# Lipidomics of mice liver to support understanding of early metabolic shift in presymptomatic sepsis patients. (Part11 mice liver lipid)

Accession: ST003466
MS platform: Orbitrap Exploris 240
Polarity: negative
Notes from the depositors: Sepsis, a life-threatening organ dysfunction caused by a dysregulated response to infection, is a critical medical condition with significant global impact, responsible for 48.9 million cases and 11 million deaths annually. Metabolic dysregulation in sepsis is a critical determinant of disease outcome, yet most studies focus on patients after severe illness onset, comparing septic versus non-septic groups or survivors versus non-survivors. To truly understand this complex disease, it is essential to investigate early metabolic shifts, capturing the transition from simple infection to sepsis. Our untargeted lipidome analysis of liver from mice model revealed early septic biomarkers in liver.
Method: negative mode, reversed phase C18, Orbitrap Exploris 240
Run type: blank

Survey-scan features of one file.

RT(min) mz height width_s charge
19.27 223.985 6.7e4 75 -
19.27 265.148 6.0e4 31 -
19.27 263.889 5.1e4 102 -
19.28 312.172 6.2e4 64 -
19.28 925.766 3.3e4 6 -
19.28 510.844 3.3e4 7 -
19.28 607.328 3.1e4 12 -
19.28 311.944 2.7e4 4 -
19.29 643.789 3.9e4 47 -
19.29 460.865 3.2e4 13 -
19.30 867.808 4.9e4 26 -
19.30 486.903 4.3e4 66 -
19.30 877.836 4.3e4 14 -
19.30 221.903 4.0e4 29 -
19.30 779.763 2.9e4 13 -
19.31 451.851 3.9e4 22 -
19.32 245.893 3.3e4 47 -
19.32 396.146 2.9e4 12 -
19.33 274.982 4.5e4 8 -
19.33 830.760 4.4e4 18 -
19.33 408.886 4.4e4 7 -
19.33 680.837 3.8e4 10 -
19.33 664.827 3.6e4 7 -
19.33 448.838 2.9e4 7 -
19.33 242.176 2.6e4 10 -
19.33 375.910 2.6e4 7 -
19.34 502.138 6.2e4 52 -
19.34 723.803 4.1e4 24 -
19.34 247.890 3.5e4 34 -
19.34 545.842 3.0e4 5 -
19.34 588.864 2.6e4 5 -
19.35 315.041 5.8e4 69 -
19.35 490.824 5.3e4 58 -
19.35 504.884 3.5e4 17 -
19.35 631.824 3.0e4 9 -
19.37 732.816 5.0e4 13 -
19.37 424.833 3.6e4 39 -
19.38 699.811 4.2e4 13 -
19.38 575.801 3.4e4 5 -
19.38 495.849 3.4e4 35 -
